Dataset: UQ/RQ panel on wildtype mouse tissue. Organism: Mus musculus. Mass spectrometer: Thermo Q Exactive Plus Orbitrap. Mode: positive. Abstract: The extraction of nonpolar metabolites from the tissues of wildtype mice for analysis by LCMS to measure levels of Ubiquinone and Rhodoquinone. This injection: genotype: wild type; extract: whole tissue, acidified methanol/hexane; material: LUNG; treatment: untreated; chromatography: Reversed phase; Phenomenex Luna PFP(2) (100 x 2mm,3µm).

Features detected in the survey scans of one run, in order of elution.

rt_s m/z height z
595 798.563 3.8e4 -
595 859.530 6.1e4 -
595 860.556 3.7e4 -
595 815.685 3.4e4 -
596 942.482 2.6e4 -
596 850.466 2.5e4 -
596 798.553 3.8e4 -
596 718.553 3.8e4 -
596 877.570 2.4e4 -
597 860.530 3.8e4 -
597 839.572 4.4e4 -
597 904.596 4.6e4 -
597 884.534 2.3e4 -
597 650.523 4.5e4 -
597 764.235 2.8e4 -
597 803.468 2.5e4 -
597 890.457 2.4e4 -
598 710.513 5.5e4 -
598 788.525 6.9e4 -
598 798.555 3.7e4 -
598 719.567 3.0e4 -
598 876.562 3.6e4 -
599 857.428 2.6e4 -
599 746.564 6.8e4 1
599 793.558 6.8e4 -
599 856.425 3.7e4 -
599 876.574 3.2e4 -
600 784.611 4.8e4 -
600 884.551 2.4e4 -
600 859.545 6.8e4 1
601 802.471 2.4e4 -
601 818.593 3.5e4 1
601 835.660 2.9e4 -
601 908.530 2.6e4 -
601 858.526 5.4e4 -
601 905.502 4.4e4 1
602 907.527 4.7e4 1
602 902.463 4.1e4 -
602 944.460 4.0e4 1
602 824.557 2.8e4 -
602 886.433 2.6e4 -
602 876.451 6.3e4 1
602 903.487 4.4e4 -
602 866.440 4.3e4 -
602 800.557 3.7e4 1
602 931.536 3.4e4 1
602 861.531 2.8e4 -
602 746.522 4.5e4 -
602 852.458 3.4e4 1
602 726.548 3.2e4 -
602 832.606 2.6e4 -
602 928.472 2.6e4 -
602 880.501 2.6e4 -
602 856.514 2.3e4 -
602 828.564 3.0e4 -
602 793.508 6.7e4 -
602 785.477 4.0e4 -
602 857.521 2.4e4 -
602 870.448 2.4e4 -
603 718.563 2.8e4 -
603 800.573 2.3e4 -
603 900.572 4.1e4 -
603 876.563 5.5e4 1
604 798.544 5.4e4 1
604 850.463 3.1e4 -
604 828.489 6.2e4 1
604 824.446 5.1e4 1
604 778.472 3.0e4 1
604 804.450 3.4e4 -
605 905.613 3.8e4 -
605 808.595 3.7e4 -
606 798.565 3.2e4 -
606 854.408 2.6e4 -
607 817.574 2.5e4 -
607 747.567 3.4e4 -
608 798.568 3.3e4 -
608 902.583 4.4e4 -
609 711.517 2.5e4 -
609 844.449 2.4e4 -
609 838.423 3.0e4 -
609 731.583 2.9e4 -
609 840.432 2.8e4 -
609 903.590 2.4e4 -
611 856.534 2.4e4 -
611 858.518 2.4e4 -
611 841.431 2.3e4 -
612 809.604 2.3e4 -
612 718.553 4.0e4 -
613 817.569 2.9e4 -
613 787.495 6.3e4 -
613 744.567 4.7e4 -
613 737.543 2.4e4 -
614 818.598 2.6e4 -
614 788.662 3.8e4 -
614 748.751 3.6e4 -
614 843.438 2.4e4 -
615 787.470 6.8e4 -
616 798.564 2.6e4 -
616 737.546 2.6e4 -
616 834.602 4.0e4 -
616 909.554 2.8e4 -
616 886.572 2.3e4 -
617 788.639 3.5e4 -
617 840.432 2.7e4 -
618 798.566 2.7e4 -
618 885.558 4.6e4 -
618 788.660 3.9e4 -
618 698.511 3.4e4 -
618 883.535 3.1e4 -
618 816.550 5.7e4 -
618 834.622 4.6e4 -
618 692.515 4.9e4 1
619 718.546 4.6e4 -
619 818.577 2.4e4 -
619 748.245 5.1e4 -
619 737.536 2.9e4 -
619 740.621 4.5e4 -
620 903.578 2.4e4 -
620 748.748 6.0e4 -
620 805.445 2.8e4 -
620 731.583 2.4e4 -
621 905.581 2.5e4 -
621 798.552 2.9e4 -
621 809.609 2.3e4 -
621 843.441 2.5e4 -
622 606.548 2.6e4 -
622 858.517 2.5e4 -
622 781.588 3.5e4 -
622 749.249 2.7e4 -
623 834.595 4.3e4 -
623 798.556 2.7e4 -
623 824.456 2.4e4 -
623 834.620 3.9e4 -
624 749.633 6.8e4 1
624 749.810 3.3e4 -
624 766.643 2.4e4 -
624 838.419 2.8e4 -
624 840.433 3.1e4 -
624 838.399 2.9e4 -
625 840.426 3.2e4 -
625 766.643 2.3e4 -
626 748.747 6.9e4 -
626 749.634 6.6e4 -
626 748.806 6.6e4 -
626 747.587 5.3e4 -
626 737.536 3.0e4 -
626 804.443 4.1e4 -
626 803.447 4.0e4 -
627 905.610 2.5e4 -
627 766.644 2.4e4 -
627 797.570 5.6e4 -
628 838.414 3.6e4 -
628 730.573 5.4e4 -
628 838.404 3.5e4 -
628 748.244 4.6e4 -
628 849.456 2.9e4 -
629 840.440 2.8e4 -
629 798.549 3.2e4 -
629 781.599 2.8e4 -
629 731.580 2.8e4 -
629 828.451 2.6e4 -
630 909.553 2.5e4 -
630 857.517 2.3e4 -
630 749.633 6.5e4 1
630 749.750 3.3e4 -
631 748.888 2.4e4 1
631 781.589 2.9e4 -
631 708.506 2.8e4 -
631 737.539 2.8e4 -
632 903.584 2.4e4 -
632 834.621 4.6e4 1
632 838.422 3.0e4 -
633 905.608 2.9e4 -
633 834.593 4.4e4 -
633 824.446 2.4e4 -
633 748.747 6.6e4 -
633 773.541 2.9e4 -
633 857.509 2.3e4 -
633 749.633 6.7e4 -
633 798.549 2.7e4 -
633 859.546 3.4e4 -
634 840.568 4.2e4 -
634 774.659 3.0e4 -
634 857.527 2.5e4 -
635 903.568 2.3e4 -
635 680.482 6.2e4 -
635 856.517 4.1e4 -
635 708.507 4.1e4 -
635 798.562 2.5e4 -
635 883.530 2.8e4 -
636 797.547 6.3e4 -
636 903.587 2.3e4 -
637 833.472 3.0e4 -
637 785.596 3.0e4 -
637 809.606 2.6e4 -
637 798.544 3.2e4 -
637 766.642 2.5e4 1
638 840.572 4.9e4 -
638 773.540 3.1e4 -
638 824.439 2.4e4 -
